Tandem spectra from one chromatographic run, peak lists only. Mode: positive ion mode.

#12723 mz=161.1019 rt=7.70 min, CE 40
strong (>30%): 58.9983 60.9511 78.9615 101.9772 117.0397 119.9876 137.9984
medium (5-30%): 59.9546 77.9651 96.9719 99.0293 101.0263 110.0087 118.9917 119.0370 119.0555 128.0191 157.0706

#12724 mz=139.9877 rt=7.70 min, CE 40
strong (>30%): 58.9539 99.9801 117.0396 117.9905 136.0008
medium (5-30%): 57.9354 82.0141 98.9614 99.0293 100.0236 116.9718 118.0409 135.0501
weak (<5%): 85.0765 112.0870 117.0090 139.9874

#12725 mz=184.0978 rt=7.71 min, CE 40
strong (>30%): 101.9773 117.0396 119.9876
medium (5-30%): 60.9511 83.0152 84.0117 99.0294 101.0255 102.0220 114.9558 115.9641 116.9721 117.9777 118.0409 119.0369 137.9980 143.0030 157.0706

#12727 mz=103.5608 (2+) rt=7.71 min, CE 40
strong (>30%): 62.0243 71.0295 82.0141 100.0245
medium (5-30%): 62.5249 63.0230 71.5302 72.0282 80.0351 82.5375 101.0255 102.0217
weak (<5%): 73.5323 80.5360 83.0149 84.0116 118.0351

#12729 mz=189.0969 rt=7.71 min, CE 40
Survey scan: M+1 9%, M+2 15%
strong (>30%): 68.9826 86.9930 105.0034 147.0501
medium (5-30%): 69.9834 87.9939 106.0043 148.0516
weak (<5%): 84.9600 123.0140 129.0399 165.0608

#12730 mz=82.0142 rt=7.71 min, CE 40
strong (>30%): 62.0243 71.0295
medium (5-30%): 82.0141
weak (<5%): 53.0191 55.0548 80.0347

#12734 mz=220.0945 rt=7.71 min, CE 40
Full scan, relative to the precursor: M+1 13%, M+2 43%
strong (>30%): 76.9643 99.9799 117.9903 137.0212 155.0320
medium (5-30%): 58.9538 77.9648 84.9599 94.9749 118.9891 136.0008 160.0374 178.0477 191.9892 192.9865 197.0787 201.9738 202.9703

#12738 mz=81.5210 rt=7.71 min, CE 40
strong (>30%): 62.0243 71.0295
weak (<5%): 53.0191 56.9653 79.0546

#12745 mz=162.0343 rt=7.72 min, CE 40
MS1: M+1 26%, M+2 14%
strong (>30%): 60.9511 78.9615 101.9772 119.9876
medium (5-30%): 59.9991 60.9959 79.9623 84.9602 96.9721 102.0219 118.0412 119.0373 120.9887 133.0280 135.0442 137.9981 139.0188 157.0293

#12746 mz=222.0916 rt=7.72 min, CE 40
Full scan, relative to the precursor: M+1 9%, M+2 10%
strong (>30%): 78.9615 101.9771 119.9876 128.0194 139.0185 157.0293 198.9255
medium (5-30%): 60.9510 68.9826 84.9597 86.9930 96.9718 110.0088 137.9978 162.0335 180.0461 199.9257 200.0763

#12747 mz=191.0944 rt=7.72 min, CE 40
strong (>30%): 68.9826 70.9800 88.9903 107.0008 110.0087 128.0191
medium (5-30%): 82.0141 86.9930 87.9939 100.0246 105.0030 105.9633 146.0296 149.0225 149.0479 162.9484 180.9594 181.9594

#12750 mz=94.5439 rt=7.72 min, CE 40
strong (>30%): 62.0243 71.0295
medium (5-30%): 63.0229 72.0282 82.0141
weak (<5%): 53.0191 83.0150 84.0115

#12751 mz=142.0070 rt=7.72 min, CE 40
strong (>30%): 58.9983 60.9510 82.0141 100.0244 101.9772 117.0397 119.9876 137.9979
medium (5-30%): 59.9546 59.9992 77.0088 99.0293 101.0256 118.0378 118.9672 118.9914 119.0370 119.0555

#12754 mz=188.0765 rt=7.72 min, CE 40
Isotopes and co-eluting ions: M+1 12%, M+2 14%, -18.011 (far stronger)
strong (>30%): 68.9826 86.9930 105.0034 147.0502
medium (5-30%): 128.0192 146.0308 165.0619
weak (<5%): 82.0141 84.9599 100.0244 110.0088 118.0351 123.0140 129.0400

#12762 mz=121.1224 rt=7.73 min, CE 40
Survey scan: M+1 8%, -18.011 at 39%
strong (>30%): 79.0545 93.0705 105.0713

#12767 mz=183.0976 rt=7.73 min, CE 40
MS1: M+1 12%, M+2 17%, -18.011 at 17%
strong (>30%): 58.9983 82.0141 99.0293 100.0244 101.9772 105.0336 113.9637 117.0397 119.0551 119.9876 140.0553
medium (5-30%): 60.9511 116.9885 118.0363 118.9917 134.9987 137.9979 162.9934

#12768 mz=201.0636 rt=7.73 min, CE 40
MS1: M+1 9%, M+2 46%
strong (>30%): 76.9643 99.9800 117.9904 190.9882
medium (5-30%): 58.9538 58.9983 116.9884 117.0396 118.9916 119.0552 136.0006 137.0212 155.0305 156.0377 160.0372 162.9933 172.9779 178.0479

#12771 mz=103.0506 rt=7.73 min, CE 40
strong (>30%): 62.0243 71.0295 82.0141 100.0245
medium (5-30%): 80.0350
weak (<5%): 60.0813 83.0149 101.0258

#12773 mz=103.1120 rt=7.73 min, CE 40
strong (>30%): 62.0243 71.0295 82.0141 100.0245
medium (5-30%): 80.0351 101.0257
weak (<5%): 56.9653 60.0813 61.0845 83.0149

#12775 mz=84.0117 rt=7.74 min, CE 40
strong (>30%): 63.0230 72.0282
medium (5-30%): 84.0116
weak (<5%): 53.0028 54.0181 56.9652 81.0334

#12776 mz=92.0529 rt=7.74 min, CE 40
strong (>30%): 80.0353 82.0141 84.0117
medium (5-30%): 53.0388 62.0239 66.0221 71.0301 72.0161 72.0278 83.0145

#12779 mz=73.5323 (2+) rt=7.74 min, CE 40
strong (>30%): 62.0243 71.0295
medium (5-30%): 62.5250 71.5302 72.0283 82.0142 100.0245
weak (<5%): 63.0228 80.0350 82.5375 83.0149 84.0112 101.0256 102.0216 118.0352

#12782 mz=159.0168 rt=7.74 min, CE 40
strong (>30%): 58.9539 76.9643 99.9800 117.0396 117.9904 136.0007
medium (5-30%): 58.9983 82.0142 94.9746 99.0293 100.0240 118.0406 118.9917 119.0553 135.0500 137.0215 140.0557 155.0330

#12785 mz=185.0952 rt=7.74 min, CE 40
strong (>30%): 84.9600
medium (5-30%): 60.9958 84.0116 101.0264 102.0219 114.9563 115.9638 116.9718 117.0397 117.9797 119.0369 120.9885 121.9840 125.9863 145.0096 145.0349 163.0469 164.9912

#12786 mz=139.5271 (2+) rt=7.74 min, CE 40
strong (>30%): 99.0293 116.9719 117.0396 117.9904
medium (5-30%): 56.9652 57.9353 58.9538 82.0139 98.9613 99.9802 100.0245 117.0089 128.0188 135.0503 136.0009
weak (<5%): 98.9985 110.0086 116.0124

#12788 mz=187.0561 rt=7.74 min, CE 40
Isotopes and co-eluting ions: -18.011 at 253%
strong (>30%): 68.9826 86.9930 103.9831 105.0034 121.9934 128.0191 145.0091 145.0347 146.0311 147.0515
medium (5-30%): 84.9599 85.9727 100.0243 110.0091 117.0396 118.0356 118.9671 140.0037

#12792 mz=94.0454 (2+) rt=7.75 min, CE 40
strong (>30%): 62.0243 71.0295
medium (5-30%): 62.5249 63.0229 71.5301 72.0282 82.0141 100.0245
weak (<5%): 53.0191 80.0346 82.5374

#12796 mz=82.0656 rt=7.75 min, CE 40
strong (>30%): 62.0243 71.0295
weak (<5%): 53.0191 55.0548 80.0347

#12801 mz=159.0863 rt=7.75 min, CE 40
strong (>30%): 58.9538 76.9643 99.9800 117.0395 117.9904 136.0007
medium (5-30%): 58.9983 82.0141 94.9748 99.0292 100.0240 118.0402 118.9916 119.0552 135.0501 137.0213 140.0553 155.0330

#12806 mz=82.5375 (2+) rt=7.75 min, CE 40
strong (>30%): 62.0243 71.0295
medium (5-30%): 55.0548 62.5249 63.0230 71.5301 72.0282 100.0244
weak (<5%): 53.0191 80.0350 82.5375

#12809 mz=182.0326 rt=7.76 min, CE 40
strong (>30%): 82.0141 99.9801 100.0244 113.9636 117.9904
medium (5-30%): 58.9538 58.9983 97.9689 99.0294 105.0335 117.0396 118.9914 119.0552 136.0007 140.0553 141.0062 141.9583 162.9931

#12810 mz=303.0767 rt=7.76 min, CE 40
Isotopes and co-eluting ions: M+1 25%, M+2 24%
strong (>30%): 200.9726 218.9831
medium (5-30%): 154.9676 172.9777 182.9620 190.9881 201.9737 219.9845 243.0189 261.0301 262.0314
weak (<5%): 98.9777 116.9885 144.9832 162.9939 173.9795 191.9893 237.9709

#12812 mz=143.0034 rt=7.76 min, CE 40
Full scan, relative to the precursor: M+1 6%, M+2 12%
strong (>30%): 60.9510 101.9772 119.9875 137.9980
medium (5-30%): 58.9984 59.9991 60.9958 83.0148 84.0116 84.9599 101.0257 102.0215 118.0406 119.0367 120.9887 138.9985
weak (<5%): 61.9518 102.9783

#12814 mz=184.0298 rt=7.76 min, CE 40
strong (>30%): 101.9771 117.0397 119.9875
medium (5-30%): 60.9510 83.0149 84.0117 84.9601 99.0292 101.0259 101.9509 102.0221 114.9547 116.9722 117.9772 118.0407 119.0188 119.0375 137.9979

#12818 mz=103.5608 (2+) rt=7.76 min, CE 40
strong (>30%): 62.0242 71.0295 100.0244
medium (5-30%): 62.5248 71.5302 72.0282 80.0351 82.0141 82.5373 101.0255 102.0220 118.0345
weak (<5%): 60.0813 63.0228 73.5322 80.5357 83.0149 84.0117

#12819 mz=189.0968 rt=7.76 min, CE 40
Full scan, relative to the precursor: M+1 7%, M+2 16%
strong (>30%): 68.9825 86.9930 105.0033 147.0500
medium (5-30%): 69.9833 87.9939 106.0042 123.0141 148.0512 165.0609
weak (<5%): 84.9603 129.0201 129.0398

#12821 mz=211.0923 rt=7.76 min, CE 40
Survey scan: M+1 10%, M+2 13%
strong (>30%): 68.9825 86.9930 105.0034 110.0087 128.0191 147.0501
medium (5-30%): 82.0139 87.9938 100.0242 129.0200 129.0402 148.0511 151.0347 164.9908 165.0616 170.0661 182.9563 192.9415

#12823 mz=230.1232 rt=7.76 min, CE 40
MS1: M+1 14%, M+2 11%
strong (>30%): 68.9825 84.9601 86.9931 105.0034 128.0190 147.0499
medium (5-30%): 69.9830 87.9933 110.0088 129.0398 148.0518 164.9910 165.0604 170.0654 183.9569 184.9543 206.9210 224.9323

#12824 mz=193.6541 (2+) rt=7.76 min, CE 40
strong (>30%): 170.6382 171.1391 179.6436 210.9518
medium (5-30%): 55.0547 69.0704 112.0064 114.5756 121.5840 129.0206 130.0167 135.0435 147.0502 161.6322 170.0656 171.6377 182.9568 211.9537

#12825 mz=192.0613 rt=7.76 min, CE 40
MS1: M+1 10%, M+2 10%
strong (>30%): 110.0088 128.0191
medium (5-30%): 68.9827 70.9803 82.0141 86.9931 88.9907 100.0240 107.0013 129.0202 146.0287 170.0657 181.9608 182.9578
weak (<5%): 69.9838 111.0101 147.0505 151.0361

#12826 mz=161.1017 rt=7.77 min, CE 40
strong (>30%): 58.9983 60.9510 78.9614 101.9772 117.0395 119.9875 137.9982
medium (5-30%): 59.9547 59.9990 77.9650 96.9718 99.0291 110.0088 118.9917 119.0371 119.0556 128.0191 157.0704

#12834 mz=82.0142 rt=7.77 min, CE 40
strong (>30%): 62.0243 71.0295
medium (5-30%): 82.0141
weak (<5%): 53.0192 55.0548 80.0346

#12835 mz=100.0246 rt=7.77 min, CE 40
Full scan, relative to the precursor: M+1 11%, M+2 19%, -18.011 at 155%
strong (>30%): 58.9538
medium (5-30%): 59.9545 82.0142 88.0042 89.0023 100.0245
weak (<5%): 55.0549 58.0294 58.9985 83.0151

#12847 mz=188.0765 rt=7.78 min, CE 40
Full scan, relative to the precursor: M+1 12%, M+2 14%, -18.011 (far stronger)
strong (>30%): 68.9826 86.9930 105.0034 147.0503
medium (5-30%): 128.0191 146.0307 165.0616
weak (<5%): 82.0143 84.9601 100.0245 110.0088 118.0354 123.0135 129.0195 129.0397

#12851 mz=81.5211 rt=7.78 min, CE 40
strong (>30%): 62.0243 71.0295
weak (<5%): 79.0546

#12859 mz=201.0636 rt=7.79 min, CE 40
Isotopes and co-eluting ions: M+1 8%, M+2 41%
strong (>30%): 76.9643 99.9799 117.9904 136.0007 190.9882
medium (5-30%): 58.9539 58.9983 98.9778 116.9884 117.0394 118.9919 137.0216 144.9830 155.0301 156.0377 160.0374 162.9937 172.9770

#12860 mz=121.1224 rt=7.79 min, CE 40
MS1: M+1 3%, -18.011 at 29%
strong (>30%): 58.9457 65.0389 68.9461 79.0547 80.0716 93.0570 93.0704 105.0706 107.0742

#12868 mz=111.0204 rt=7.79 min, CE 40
strong (>30%): 69.9834 70.9800 83.0150 84.0116 87.9934 88.0044 88.9901 101.0255 102.0220 106.0044 107.0006
medium (5-30%): 56.9654 68.9826 69.0705 82.0141 86.9928 89.0019 97.0099

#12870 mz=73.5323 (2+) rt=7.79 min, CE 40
strong (>30%): 62.0243 71.0295
medium (5-30%): 62.5249 71.5301 72.0282 82.0141 100.0245
weak (<5%): 63.0232 80.0347 82.5378 83.0154 101.0256 118.0345

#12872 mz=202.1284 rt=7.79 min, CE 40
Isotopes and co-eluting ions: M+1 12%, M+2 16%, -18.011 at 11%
strong (>30%): 58.9983 78.9615 101.9771 117.0396 118.9911 119.0555 119.9876 137.9982 156.0377 191.9892 192.9862
medium (5-30%): 60.9510 82.0141 99.0291 100.0241 117.9899 139.0182 157.0693

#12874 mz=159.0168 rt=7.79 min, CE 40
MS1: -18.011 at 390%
strong (>30%): 58.9539 76.9643 99.9801 117.0397 117.9905
medium (5-30%): 58.9983 82.0142 94.9749 99.0294 100.0241 113.9638 118.0401 118.9915 119.0555 135.0504 136.0009 137.0228 155.0330

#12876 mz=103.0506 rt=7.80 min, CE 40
strong (>30%): 62.0243 71.0295 82.0141 100.0245
medium (5-30%): 80.0348
weak (<5%): 83.0150 101.0256

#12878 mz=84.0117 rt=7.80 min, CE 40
strong (>30%): 63.0230 72.0283
medium (5-30%): 84.0117
weak (<5%): 56.0501 56.9652 81.0337

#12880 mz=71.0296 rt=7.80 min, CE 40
strong (>30%): 62.0243 71.0296
medium (5-30%): 55.0547 57.0580 62.5247
weak (<5%): 63.0231

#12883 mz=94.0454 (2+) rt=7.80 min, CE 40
strong (>30%): 62.0243 71.0295
medium (5-30%): 62.5249 63.0230 71.5302 72.0282 82.0141 100.0244
weak (<5%): 80.0348 82.5374

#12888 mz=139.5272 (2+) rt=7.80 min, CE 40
strong (>30%): 99.0293 117.0396
medium (5-30%): 56.9651 57.9353 58.9538 69.0337 82.0137 98.9612 99.9800 100.0237 116.9718 117.9905 128.0197 135.0503 136.0006
weak (<5%): 116.0122 116.9891 117.0088

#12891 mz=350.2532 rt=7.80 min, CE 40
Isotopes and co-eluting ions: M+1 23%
strong (>30%): 322.2579 340.2694 350.2527
medium (5-30%): 208.9549 248.9331 284.9095 302.2309 304.2480 320.2415 323.2604 341.2704
weak (<5%): 208.1178 210.9505 222.1338 266.9495 318.2253 321.2448 338.2523

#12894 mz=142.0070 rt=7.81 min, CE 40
strong (>30%): 58.9984 60.9511 82.0142 100.0245 101.9772 117.0398 119.9877
medium (5-30%): 56.9428 59.9550 77.0088 99.0293 101.0259 113.9637 118.0372 118.9673 118.9914 135.0503 137.9984

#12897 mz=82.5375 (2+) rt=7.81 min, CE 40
strong (>30%): 62.0243 71.0295
medium (5-30%): 55.0547 62.5250 63.0230 71.5302 72.0282 100.0245
weak (<5%): 53.0190 80.0346

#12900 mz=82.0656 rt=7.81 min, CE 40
strong (>30%): 62.0243 71.0295
weak (<5%): 53.0191 55.0548 80.0348

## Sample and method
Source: Homo sapiens
MS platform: Thermo Q Exactive HF-X Orbitrap
Material: gastric cancer cells
Method: positive ion mode
Genotype: ESRP1 knockdown (shRNA)
Strain: SNU-668 Erastin-resistant
Sample: treatment: Knockout; chromatography: Reversed phase; ACQUITY UPLC HSS T3 (100 x 2.1 mm, 1.8 µm)
Project: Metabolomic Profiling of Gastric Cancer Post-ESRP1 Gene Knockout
